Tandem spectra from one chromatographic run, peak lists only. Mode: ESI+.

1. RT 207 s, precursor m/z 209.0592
mz,intensity
84.9597,289
102.9702,43
117.0128,18
123.0232,184
125.9534,15
125.9862,92
133.0076,72
135.0231,725
143.9967,81
147.0232,36
149.0391,28
153.0338,257
158.0390,20
161.0387,96
173.0388,411
191.0492,71
209.0599,999

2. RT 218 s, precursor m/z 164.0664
mz,intensity
82.0138,192
100.0242,999
105.0334,114
115.0866,163
118.0348,330
121.9579,90
123.0401,108
123.9546,66
131.0014,38
132.0494,22
141.0507,50
145.0076,21
149.0121,87

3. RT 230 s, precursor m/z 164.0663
mz,intensity
82.0137,194
100.0242,999
105.0334,94
106.0366,20
115.0865,144
118.0348,306
121.9578,93
123.0401,120
123.9547,64
131.0015,30
132.0493,22
141.0505,35
149.0121,71

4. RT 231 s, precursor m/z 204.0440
mz,intensity
81.0003,20
121.9578,195
133.0072,45
139.9683,32
139.9818,57
145.0075,341
151.0180,69
162.0306,30
163.0178,999
181.0285,434
186.0338,28
204.0444,23

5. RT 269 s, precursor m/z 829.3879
mz,intensity
120.0807,75
137.0708,45
146.0599,107
222.1600,34
250.1546,999
282.1116,22
309.1227,24
310.1908,105
312.2067,23
338.1855,96

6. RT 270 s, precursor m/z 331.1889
mz,intensity
95.0854,84
107.0856,115
109.1012,131
145.0646,71
147.1168,53
149.0958,79
167.1069,100
209.1321,265
211.1120,90
227.1430,302
233.0964,92
239.1787,171
249.1631,143
257.1898,383
267.1737,692
285.1846,999
313.1806,185
331.1877,628

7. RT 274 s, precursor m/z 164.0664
mz,intensity
82.0137,207
100.0243,999
105.0335,95
115.0866,150
118.0349,334
121.9578,73
123.0402,135
123.9548,55
131.0019,21
132.0494,22
141.0508,58
149.0120,62

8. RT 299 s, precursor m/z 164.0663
mz,intensity
82.0137,194
100.0242,999
105.0335,95
115.0865,132
118.0348,342
121.9578,80
123.0402,143
123.9547,47
131.0013,23
132.0496,23
141.0506,50
149.0121,57

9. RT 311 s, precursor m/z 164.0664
mz,intensity
82.0137,209
100.0242,999
105.0334,103
115.0865,153
118.0349,324
121.9578,71
123.0401,135
123.9546,40
131.0017,29
132.0494,21
141.0507,66
149.0122,72

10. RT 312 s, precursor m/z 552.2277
mz,intensity
107.0860,42
139.1283,45
395.2250,505
395.2717,60
413.2366,999
431.2473,372
449.2562,177
493.1924,423
511.2010,220
529.2115,215

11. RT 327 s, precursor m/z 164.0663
mz,intensity
56.9652,21
82.0137,178
100.0243,999
105.0334,91
107.0494,20
115.0866,260
118.0348,339
121.9579,60
123.0402,154
123.9549,38
131.0015,70
132.0494,35
141.0506,62
149.0121,118

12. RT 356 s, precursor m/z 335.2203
mz,intensity
81.0699,44
95.0854,347
109.1011,65
121.1010,194
135.1168,142
147.1167,57
149.1327,129
155.1066,113
207.1380,135
229.1948,176
243.2112,226
253.1949,196
271.2050,999
273.1836,64
289.2156,863
299.2010,102
317.2102,61
335.2171,629

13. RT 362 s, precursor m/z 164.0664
mz,intensity
82.0137,181
100.0243,999
105.0335,75
115.0866,125
118.0349,310
121.9578,54
123.0402,159
123.9549,30
131.0014,24
132.0495,21
141.0508,59
149.0121,72

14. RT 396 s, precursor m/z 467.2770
mz,intensity
97.1272,61
227.0950,335
243.0903,340
245.1062,349
257.1050,634
261.1011,279
275.1160,249
353.1992,645
371.2102,999
385.1779,93
394.2257,84

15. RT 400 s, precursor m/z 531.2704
mz,intensity
174.9900,27
373.1667,285
391.1765,89
393.1837,48
396.1826,26
409.1671,45
411.1825,243
412.1992,48
413.1978,257
429.1928,999
430.2097,41
431.2086,216
447.2033,216
449.2130,44
454.2221,22
465.2146,26
467.2188,32
470.2183,35

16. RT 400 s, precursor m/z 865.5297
mz,intensity
80.9478,999
82.9448,57
415.2810,22
435.2490,34
437.2631,409
473.2398,311

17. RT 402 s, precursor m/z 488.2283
mz,intensity
55.9043,43
71.0564,46
78.9373,62
83.0437,57
96.9217,499
373.1671,214
382.8310,63
427.1774,118
446.2075,343
446.2998,82
447.1995,751
465.2151,999

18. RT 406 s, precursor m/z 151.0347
mz,intensity
78.9992,80
87.0040,283
88.0042,459
96.0206,208
97.0094,410
100.0242,227
105.0258,124
108.0564,355
110.0086,73
110.0200,83
111.0202,666
113.0709,368
113.9637,103
115.9641,150
118.0351,81
119.0367,114
119.0635,999
128.0191,317

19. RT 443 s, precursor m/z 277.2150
mz,intensity
69.0701,87
79.0543,107
81.0699,135
83.0855,100
93.0699,374
95.0856,232
105.0696,88
107.0856,244
109.1012,91
121.1015,112
133.1014,98
135.1167,225
147.1166,116
149.1323,97
151.1121,86
194.9798,132
235.1689,999
277.2125,526

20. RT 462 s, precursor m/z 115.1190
mz,intensity
56.0498,127
58.0654,999
87.0916,607

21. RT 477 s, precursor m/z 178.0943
mz,intensity
58.0654,145
88.0216,135
91.0541,40
111.9681,83
119.0492,292
128.9512,25
137.0685,999
137.9640,32
155.9745,174

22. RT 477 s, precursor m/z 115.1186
mz,intensity
56.0498,130
58.0654,999
87.0916,699

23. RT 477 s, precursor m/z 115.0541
mz,intensity
56.0498,129
58.0654,999
87.0916,621

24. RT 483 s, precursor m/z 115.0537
mz,intensity
56.0498,126
58.0654,999
87.0916,679

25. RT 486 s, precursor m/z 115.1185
mz,intensity
56.0498,125
58.0654,999
87.0916,655

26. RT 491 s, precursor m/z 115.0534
mz,intensity
56.0497,139
58.0654,999
87.0916,671

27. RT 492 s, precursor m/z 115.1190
mz,intensity
56.0498,142
58.0654,999
87.0916,637

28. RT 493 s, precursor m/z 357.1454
mz,intensity
80.9480,514
90.9766,318
93.1212,193
113.0708,999
166.9567,208
177.8750,216
315.2303,306

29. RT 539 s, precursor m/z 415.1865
mz,intensity
57.0701,277
59.9906,139
116.0528,999
172.1153,864
243.0707,28
415.1867,76

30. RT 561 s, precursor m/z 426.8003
mz,intensity
90.9767,999
95.8632,61
385.1765,99
386.1814,67
391.8548,63

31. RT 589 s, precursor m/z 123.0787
mz,intensity
81.0448,40
82.0526,999
123.0804,47

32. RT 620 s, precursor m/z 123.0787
mz,intensity
81.0447,44
82.0525,999
95.0604,20
123.0803,47

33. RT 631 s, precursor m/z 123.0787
mz,intensity
54.0342,21
81.0447,57
82.0525,999
95.0602,27
123.0788,47

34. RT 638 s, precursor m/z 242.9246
mz,intensity
57.0703,107
106.9507,999
112.0297,84
134.0278,88
161.0817,132
202.1089,528
216.0124,83
231.1144,92

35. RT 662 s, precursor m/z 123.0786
mz,intensity
54.0343,27
81.0447,67
82.0525,999
95.0606,28
123.0787,62

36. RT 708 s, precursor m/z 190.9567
mz,intensity
107.9668,22
108.9042,999
149.0820,139
149.9307,926
167.9415,155
190.9562,34

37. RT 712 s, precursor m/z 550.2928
mz,intensity
63.9672,47
90.9767,999
136.8240,57
158.0713,53
158.9639,873
226.9511,377
277.9089,131
324.9400,59
449.7608,62
514.2285,67

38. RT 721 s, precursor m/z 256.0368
mz,intensity
85.0760,38
113.0708,678
170.0247,99
171.0213,999
173.0009,27
187.0162,604
189.0320,509
191.0117,21
205.0268,137
212.0479,99
215.0111,548
228.0424,24
233.0216,307
256.0375,51

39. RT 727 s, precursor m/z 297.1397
mz,intensity
113.0709,931
170.0245,133
171.0212,424
187.0163,298
189.0319,229
201.0718,999
214.0155,94
214.9761,112
215.0111,767
224.0879,116
228.0195,520
229.0262,90
232.9275,258
233.0216,410
234.0402,148
250.9380,157
256.0375,91
274.0246,237

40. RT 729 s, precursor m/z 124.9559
mz,intensity
56.0498,29
60.9579,398
72.0090,137
81.0143,999
83.0603,146
83.9299,28
90.0196,719
99.0248,33
102.0218,39

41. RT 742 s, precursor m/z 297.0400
mz,intensity
113.0709,652
171.0214,511
187.0163,341
189.0320,291
201.0718,250
205.0269,91
212.0477,74
214.9740,73
215.0111,999
228.0196,181
229.0274,30
230.0357,34
231.8994,117
232.9000,42
232.9874,45
233.0216,465
256.0378,107
274.0246,88

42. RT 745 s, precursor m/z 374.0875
mz,intensity
113.0709,999
114.0787,260
115.0864,42
187.0164,503
188.0242,328
202.0027,112
205.0267,181
211.0390,33
215.0117,40
222.0297,43
228.0427,37
236.8771,38
253.8806,552
260.0089,615
276.8962,48
279.8958,289
284.0935,121
291.8662,32

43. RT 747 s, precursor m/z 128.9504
mz,intensity
77.0009,62
84.0150,31
85.0068,572
86.0063,999
88.0758,67
93.0204,35
94.0120,157
95.0117,232
97.0155,36
109.0223,36
111.9683,540
122.0195,59

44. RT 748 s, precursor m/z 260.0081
mz,intensity
113.0709,999
114.0790,256
149.0119,52
155.9748,77
170.9848,31
172.9536,22
173.0009,82
173.0233,65
177.0072,122
187.0165,23
188.0243,192
191.0122,58
208.0138,29

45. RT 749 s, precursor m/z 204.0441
mz,intensity
111.9684,104
113.9637,71
121.9578,436
129.9792,32
133.0075,38
139.9682,65
139.9818,49
144.0817,36
145.0075,341
151.0181,70
151.0517,31
160.0572,49
163.0180,999
181.0286,431
183.1109,38
186.0340,50
192.1161,167
204.0448,33

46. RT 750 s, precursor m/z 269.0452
mz,intensity
113.0708,268
115.0871,24
173.0012,28
183.0116,56
187.0164,999
205.0269,358
208.8837,28
228.0195,46
228.0434,96
228.2332,29

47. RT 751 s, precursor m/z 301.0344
mz,intensity
113.0709,999
114.0788,290
115.9790,40
170.9848,37
187.0164,227
188.0242,341
197.8906,54
202.0036,77
205.0272,79
208.0142,63
214.0027,47
215.9012,44
226.8940,39
235.8701,43
236.8774,104
253.8804,136
254.8873,112
260.0088,119

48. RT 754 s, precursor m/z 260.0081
mz,intensity
113.0709,999
114.0789,241
115.9795,21
149.0124,67
170.9855,32
173.0009,51
173.0233,42
177.0074,69
187.0172,62
188.0241,177
191.0119,44
202.0033,39
208.0143,45

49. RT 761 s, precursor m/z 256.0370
mz,intensity
85.0760,39
113.0709,579
171.0214,999
173.0012,45
187.0163,528
189.0320,465
205.0268,110
212.0479,55
215.0111,554
233.0217,277
256.0372,25

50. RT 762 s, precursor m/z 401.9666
mz,intensity
113.0709,197
171.0214,207
187.0163,144
189.0320,116
205.0269,45
212.0477,33
215.0111,999
233.0217,549
256.0378,101
264.8725,85
282.8828,46
304.9510,30
308.8065,39

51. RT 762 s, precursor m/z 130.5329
mz,intensity
77.9986,67
86.0062,35
87.0038,999
96.0091,98
99.0133,35
110.0198,30
113.9635,572

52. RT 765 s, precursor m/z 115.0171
mz,intensity
56.0498,128
58.0654,999
71.0292,31
87.0916,642

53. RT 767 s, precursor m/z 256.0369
mz,intensity
85.0760,36
113.0709,617
171.0214,999
173.0005,28
187.0163,522
189.0319,497
205.0269,110
212.0481,52
215.0111,562
233.0217,286
256.0379,29

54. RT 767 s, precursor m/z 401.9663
mz,intensity
113.0709,192
171.0214,204
187.0163,143
189.0319,128
205.0266,38
212.0474,22
215.0110,999
233.0216,501
256.0377,93
264.8723,71
282.8829,59
304.9512,27
308.8071,41
336.8034,21

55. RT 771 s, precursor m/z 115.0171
mz,intensity
56.0498,131
58.0654,999
71.0291,36
87.0916,638

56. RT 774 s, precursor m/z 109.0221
mz,intensity
79.0884,45
86.0065,520
87.0040,999
96.0092,90

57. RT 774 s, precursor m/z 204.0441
mz,intensity
111.9683,77
113.9636,61
121.9577,266
125.0025,24
131.9741,27
133.0074,52
139.9682,43
139.9820,309
145.0075,351
151.0180,83
162.0309,26
163.0179,999
181.0285,447
186.0341,34
204.0445,24

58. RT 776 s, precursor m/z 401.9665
mz,intensity
113.0709,195
171.0217,232
187.0163,173
189.0322,129
205.0272,25
215.0112,999
233.0217,576
256.0365,55
264.8716,66
282.8833,55
304.9519,68
308.8073,55

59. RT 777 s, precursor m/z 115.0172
mz,intensity
56.0498,132
58.0654,999
71.0291,28
87.0916,689

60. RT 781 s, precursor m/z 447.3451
mz,intensity
86.0653,39
99.9161,45
128.8490,49
295.3331,47
304.9511,538
305.9526,70
307.9385,78
315.9471,58
321.9544,999
322.9587,160
349.9484,203
350.8155,56
382.3199,47

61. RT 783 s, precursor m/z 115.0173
mz,intensity
56.0498,123
58.0654,999
71.0291,26
87.0916,657

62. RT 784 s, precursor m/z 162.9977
mz,intensity
80.9313,40
80.9451,79
97.0077,35
98.9554,25
105.0335,278
116.9661,196
121.0946,44
121.9578,557
133.0074,26
138.9859,55
139.1051,23
139.9820,999
140.0296,88
145.0075,99
151.0181,51

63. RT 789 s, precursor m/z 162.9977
mz,intensity
80.9314,43
80.9451,93
97.0075,30
98.9555,31
105.0334,274
116.9661,177
121.0944,30
121.9578,520
133.0075,29
138.9859,54
139.9820,999
140.0298,74
145.0075,85
151.0182,54

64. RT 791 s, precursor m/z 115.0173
mz,intensity
56.0498,132
58.0654,999
71.0291,44
87.0916,652

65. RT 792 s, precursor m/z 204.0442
mz,intensity
97.0075,21
121.9578,171
125.0024,23
133.0076,44
138.9861,23
139.9821,464
145.0075,350
151.0181,86
162.0307,26
163.0178,999
181.0285,472
186.0338,28
204.0435,23

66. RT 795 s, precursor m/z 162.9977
mz,intensity
80.9313,35
80.9451,89
97.0076,33
98.9557,33
105.0335,284
116.9661,189
121.0944,27
121.9578,445
133.0077,24
138.9859,53
139.9821,999
140.0299,50
145.0075,91
151.0183,47

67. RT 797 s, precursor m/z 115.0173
mz,intensity
56.0498,128
58.0654,999
71.0292,40
87.0916,663

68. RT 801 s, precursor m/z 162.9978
mz,intensity
80.9313,37
80.9450,79
97.0076,33
98.9553,28
105.0335,261
116.9661,191
121.9578,411
133.0073,32
138.9859,46
139.9820,999
140.0299,36
145.0075,106
151.0179,52

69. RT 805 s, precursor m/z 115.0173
mz,intensity
56.0498,135
58.0654,999
71.0291,33
87.0917,647

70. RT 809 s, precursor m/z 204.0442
mz,intensity
97.0077,25
121.9578,108
133.0078,43
138.9858,22
139.9821,328
145.0075,332
151.0180,82
162.0307,32
163.0179,999
181.0286,456
186.0341,20

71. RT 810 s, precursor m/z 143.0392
mz,intensity
60.9867,23
78.9970,44
79.0178,145
88.0231,133
97.0076,93
102.0130,70
118.9680,20
120.0236,999
143.0402,27

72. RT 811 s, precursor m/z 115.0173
mz,intensity
56.0498,135
58.0654,999
71.0290,41
87.0916,671

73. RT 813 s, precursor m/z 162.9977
mz,intensity
80.9313,36
80.9451,77
97.0076,48
98.9555,31
105.0335,307
116.9661,189
121.9578,482
125.0026,21
133.0076,40
135.0323,21
137.0389,22
138.9857,45
139.9821,999
140.0294,33
145.0075,149
151.0182,69

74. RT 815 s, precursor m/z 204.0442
mz,intensity
121.9578,100
133.0075,44
139.9821,239
145.0076,323
151.0182,93
162.0309,32
163.0179,999
181.0286,458

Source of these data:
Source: Nasua nasua
Instrument: Q Exactive
Extract: 50% methanol
Method: LC-MS/MS, Q Exactive, DDA
Material: feces
Project: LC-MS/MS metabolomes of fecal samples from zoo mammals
